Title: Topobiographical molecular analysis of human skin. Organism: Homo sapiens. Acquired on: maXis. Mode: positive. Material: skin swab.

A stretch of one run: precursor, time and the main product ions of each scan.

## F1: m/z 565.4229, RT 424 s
• pk 557.3990 100.00
• pk 556.9040 74.59
• pk 559.3685 62.71
• pk 299.7350 47.44
• pk 393.4475 47.44
• pk 311.2566 44.06
• pk 133.0851 42.37
• pk 230.1059 42.37
• pk 558.4402 42.37
• pk 102.0659 40.68
• pk 356.6763 40.68
• pk 309.2019 38.98
• pk 312.2569 38.98
• pk 313.2389 38.98

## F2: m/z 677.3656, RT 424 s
• pk 675.4631 100.00
• pk 115.0780 56.13
• pk 355.2846 48.78
• pk 557.4059 47.57
• pk 337.1033 37.80
• pk 558.4049 34.15
• pk 295.1951 31.72
• pk 219.1178 30.50
• pk 165.0989 29.28
• pk 279.8341 29.28
• pk 302.2115 29.28
• pk 173.1628 28.07
• pk 177.1112 28.07
• pk 239.0948 28.07

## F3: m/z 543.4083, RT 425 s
• pk 534.8878 100.00
• pk 535.3851 48.24
• pk 537.8607 36.03
• pk 541.5312 26.75
• pk 287.1752 24.42
• pk 510.0039 20.93
• pk 391.2344 17.43
• pk 535.8813 17.43
• pk 133.0855 16.27
• pk 540.8961 16.27
• pk 541.3950 16.27
• pk 523.4126 15.70
• pk 537.3826 15.70
• pk 103.0182 14.54

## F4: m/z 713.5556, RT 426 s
• pk 173.1528 100.00
• pk 231.1957 76.66
• pk 115.1118 59.13
• pk 233.1731 33.20
• pk 117.0903 27.73
• pk 174.1576 24.08
• pk 289.2346 19.35
• pk 175.1325 17.88
• pk 214.1551 16.06
• pk 425.3152 15.33
• pk 243.1691 14.97
• pk 272.1996 14.97
• pk 349.2603 14.97
• pk 159.1392 14.23

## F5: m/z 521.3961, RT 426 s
• pk 512.8729 100.00
• pk 515.3459 50.00
• pk 513.8689 38.19
• pk 513.3716 37.64
• pk 515.8497 35.95
• pk 377.2112 18.53
• pk 490.8740 18.53
• pk 416.0361 16.29
• pk 250.8218 15.73
• pk 265.1652 15.16
• pk 363.2205 15.16
• pk 511.8581 14.60
• pk 330.2444 14.04
• pk 517.9937 14.04

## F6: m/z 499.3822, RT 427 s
• pk 490.8597 100.00
• pk 491.3606 58.00
• pk 493.3341 58.00
• pk 493.8318 37.72
• pk 491.8581 25.61
• pk 392.7467 24.90
• pk 133.0882 24.19
• pk 494.3372 22.06
• pk 177.1073 15.65
• pk 221.1354 15.65
• pk 384.2384 14.23
• pk 497.3593 11.74
• pk 233.1730 11.38
• pk 497.4192 11.38

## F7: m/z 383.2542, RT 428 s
• pk 368.3867 100.00
• pk 187.0275 17.47
• pk 303.2976 14.42
• pk 161.0116 13.54
• pk 107.0695 12.66
• pk 350.3772 12.66
• pk 324.3600 11.79
• pk 233.2287 11.35
• pk 338.2590 9.61
• pk 369.4038 9.61
• pk 123.1110 9.17
• pk 338.3651 9.17
• pk 97.1003 8.73
• pk 191.0910 8.73

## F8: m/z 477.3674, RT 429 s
• pk 468.8417 100.00
• pk 469.3426 59.77
• pk 471.3225 27.05
• pk 469.8428 23.49
• pk 370.7301 15.31
• pk 460.8227 14.94
• pk 471.8164 13.17
• pk 373.2135 12.10
• pk 133.0834 10.32
• pk 323.1866 10.32
• pk 188.1098 9.97
• pk 315.2265 9.97
• pk 147.0470 9.25
• pk 470.3520 9.25

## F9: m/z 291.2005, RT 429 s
• pk 161.0601 100.00
• pk 179.0687 60.30
• pk 133.0635 43.99
• pk 118.0423 13.23
• pk 162.0609 12.61
• pk 121.0636 11.38
• pk 103.0530 8.92
• pk 178.0656 8.92
• pk 181.0688 7.39
• pk 105.0703 7.07
• pk 163.1097 7.07
• pk 89.0332 6.46
• pk 134.0675 6.46
• pk 107.0482 6.15

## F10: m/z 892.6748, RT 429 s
• pk 876.6362 100.00
• pk 133.0836 88.06
• pk 875.6378 61.87
• pk 222.0705 59.49
• pk 879.8766 59.49
• pk 159.1175 57.14
• pk 241.2545 57.14
• pk 89.0501 54.76
• pk 265.1553 54.76
• pk 387.3897 54.76
• pk 796.5431 54.76
• pk 382.2378 52.38
• pk 452.2416 52.38
• pk 484.0130 52.38

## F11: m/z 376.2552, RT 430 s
• pk 219.0158 100.00
• pk 347.1767 87.20
• pk 231.0809 79.48
• pk 191.0604 76.94
• pk 154.0697 71.81
• pk 285.0563 69.22
• pk 269.1718 64.09
• pk 171.0806 61.55
• pk 174.0559 61.55
• pk 203.1098 61.55
• pk 203.1622 58.96
• pk 115.0075 56.42
• pk 140.9823 56.42
• pk 174.0911 56.42

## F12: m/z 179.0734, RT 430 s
• pk 161.0594 100.00
• pk 133.0637 20.00
• pk 162.0575 12.95
• pk 103.0544 10.99
• pk 118.0402 9.58
• pk 179.0699 9.30
• pk 146.8661 7.04
• pk 91.0518 6.76
• pk 135.9410 6.48
• pk 177.0589 6.48
• pk 89.0389 6.20
• pk 163.0622 5.91
• pk 140.9587 5.63
• pk 90.0454 5.35

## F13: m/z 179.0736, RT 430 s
• pk 161.0590 100.00
• pk 133.0638 17.68
• pk 162.0621 15.83
• pk 118.0431 8.58
• pk 179.0712 4.62
• pk 120.0508 4.35

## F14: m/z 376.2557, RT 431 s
• pk 203.1093 100.00
• pk 347.1719 83.91
• pk 337.1482 50.00
• pk 191.0565 48.21
• pk 307.1348 46.41
• pk 174.0900 44.65
• pk 289.1290 44.65
• pk 204.1099 41.06
• pk 232.0908 41.06
• pk 280.1833 41.06
• pk 359.2075 41.06
• pk 368.7582 41.06
• pk 183.0990 39.27
• pk 205.1138 39.27

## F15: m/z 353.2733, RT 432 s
• pk 201.0256 100.00
• pk 183.1125 96.26
• pk 219.0324 96.26
• pk 217.0362 92.60
• pk 239.0634 92.60
• pk 351.2651 92.60
• pk 305.2467 88.85
• pk 232.1370 85.19
• pk 331.2495 85.19
• pk 153.0179 81.45
• pk 140.9871 77.75
• pk 311.1873 77.75
• pk 349.3028 77.75
• pk 95.0844 74.04

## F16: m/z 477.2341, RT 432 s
• pk 133.0897 100.00
• pk 200.1696 85.71
• pk 461.3180 85.71
• pk 223.0613 82.88
• pk 279.0612 77.15
• pk 243.1513 74.32
• pk 109.0964 71.43
• pk 283.2668 71.43
• pk 241.0787 65.70
• pk 140.9824 62.87
• pk 151.1496 62.87
• pk 135.1125 60.03
• pk 145.0959 60.03
• pk 146.0890 60.03

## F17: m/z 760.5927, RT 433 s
• pk 133.0854 100.00
• pk 743.5547 52.54
• pk 177.1119 46.94
• pk 199.1240 42.94
• pk 221.1372 39.21
• pk 757.5301 38.13
• pk 146.0945 35.48
• pk 758.6008 32.00
• pk 309.1897 28.00
• pk 757.0314 26.13
• pk 756.5334 22.94
• pk 243.1488 21.33
• pk 285.2744 21.07
• pk 265.1626 19.20

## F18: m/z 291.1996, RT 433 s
• pk 161.0597 100.00
• pk 179.0694 47.34
• pk 133.0644 21.41
• pk 118.0412 14.27
• pk 162.0630 11.74
• pk 180.0745 7.23
• pk 103.0523 5.42

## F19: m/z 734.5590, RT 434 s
• pk 731.5706 100.00
• pk 173.1537 65.38
• pk 730.5660 50.54
• pk 231.1941 41.85
• pk 732.5720 34.25
• pk 117.0908 22.78
• pk 115.1126 20.37
• pk 233.1738 18.15
• pk 133.0841 16.66
• pk 175.1329 15.93
• pk 102.0664 13.71
• pk 405.3166 12.96
• pk 465.3463 12.04
• pk 291.2159 11.66

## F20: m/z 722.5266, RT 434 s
• pk 173.1496 100.00
• pk 115.1111 67.17
• pk 117.0904 67.17
• pk 184.0714 53.90
• pk 133.0882 47.66
• pk 717.0217 47.66
• pk 719.5467 42.98
• pk 298.7367 32.80
• pk 327.1947 32.80
• pk 327.7610 32.80
• pk 715.0527 31.24
• pk 232.1914 26.56
• pk 174.1556 25.78
• pk 714.0330 25.00

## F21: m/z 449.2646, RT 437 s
• pk 369.2967 100.00
• pk 370.2999 21.89
• pk 433.2254 7.35
• pk 151.0959 6.30
• pk 133.0851 5.26
• pk 347.3202 4.73
• pk 258.9983 4.55
• pk 202.8704 4.38
• pk 112.9930 4.03
• pk 117.0892 4.03
• pk 223.1502 4.03
• pk 302.2804 4.03
• pk 349.3192 4.03

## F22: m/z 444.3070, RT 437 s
• pk 347.3153 100.00
• pk 348.3165 39.28
• pk 151.0949 34.64
• pk 157.1182 10.89
• pk 248.0303 8.91
• pk 176.1342 8.25
• pk 177.0854 8.25
• pk 99.1168 7.92
• pk 134.0883 7.92
• pk 347.2730 7.92
• pk 364.3459 7.92
• pk 276.0982 7.59
• pk 310.2549 7.59
• pk 133.0839 7.26

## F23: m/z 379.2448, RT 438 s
• pk 250.0858 100.00
• pk 232.0755 29.86
• pk 204.0790 26.17
• pk 251.0892 18.69
• pk 203.0722 15.76
• pk 233.0781 9.70
• pk 177.0698 9.05
• pk 105.0317 5.58
• pk 176.0631 4.06
• pk 205.0813 4.06

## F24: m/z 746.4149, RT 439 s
• pk 384.1925 100.00
• pk 173.1531 32.50
• pk 231.1956 27.81
• pk 385.1957 25.71
• pk 214.1555 17.50
• pk 117.0908 15.27
• pk 233.1723 13.79
• pk 115.1113 13.38
• pk 269.7204 8.97
• pk 174.1547 8.12
• pk 175.1323 8.12
• pk 272.1963 7.84
• pk 289.2369 7.50
• pk 159.1386 7.00

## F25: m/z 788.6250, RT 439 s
• pk 173.1527 100.00
• pk 231.1961 49.13
• pk 291.2133 36.43
• pk 166.0890 35.58
• pk 289.2391 34.73
• pk 290.2458 31.34
• pk 133.0851 29.66
• pk 773.6007 26.27
• pk 215.1307 23.71
• pk 412.4145 23.71
• pk 425.3087 23.71
• pk 498.9279 23.71
• pk 724.4065 23.71
• pk 190.1248 22.03

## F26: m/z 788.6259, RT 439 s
• pk 133.0854 100.00
• pk 231.1941 79.99
• pk 177.1105 79.67
• pk 173.1530 48.52
• pk 115.1119 26.87
• pk 117.0901 25.55
• pk 289.2367 23.94
• pk 265.1654 22.29
• pk 199.1241 20.98
• pk 771.5779 20.98
• pk 190.1201 20.00
• pk 221.1377 19.00
• pk 174.1572 18.36
• pk 243.1494 17.70

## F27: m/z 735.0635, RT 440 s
• pk 173.1525 100.00
• pk 175.1312 75.93
• pk 117.0901 74.51
• pk 233.1720 57.67
• pk 174.1553 35.64
• pk 291.2166 35.64
• pk 115.1108 33.62
• pk 133.0849 32.76
• pk 231.1944 31.59
• pk 177.1093 25.22
• pk 733.4973 21.15
• pk 407.2986 19.42
• pk 349.2569 18.84
• pk 309.1879 18.26

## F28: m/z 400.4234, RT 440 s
• pk 382.4041 100.00
• pk 383.4041 30.41
• pk 384.4131 10.83
• pk 352.3949 8.39
• pk 302.1561 8.04
• pk 364.3974 8.04
• pk 271.1751 7.69
• pk 109.1006 7.34
• pk 173.1575 6.99
• pk 125.1333 6.64
• pk 324.3618 5.24
• pk 384.0247 4.54

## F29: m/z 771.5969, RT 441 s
• pk 177.1111 100.00
• pk 173.1535 94.87
• pk 133.0853 76.07
• pk 221.1395 59.42
• pk 231.1952 57.71
• pk 610.5779 47.85
• pk 115.1101 46.14
• pk 199.1238 38.45
• pk 212.1299 28.64
• pk 117.0908 28.20
• pk 124.0804 28.20
• pk 611.5784 27.34
• pk 289.2386 23.93
• pk 243.1489 22.64

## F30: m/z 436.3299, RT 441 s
• pk 175.1332 100.00
• pk 239.1485 89.57
• pk 233.1715 77.62
• pk 133.0874 65.67
• pk 291.2135 59.72
• pk 117.0922 58.19
• pk 309.2263 43.29
• pk 146.0938 41.79
• pk 189.1665 41.79
• pk 348.1852 41.79
• pk 289.2068 37.31
• pk 367.2764 35.83
• pk 134.0884 34.33
• pk 349.2492 32.83
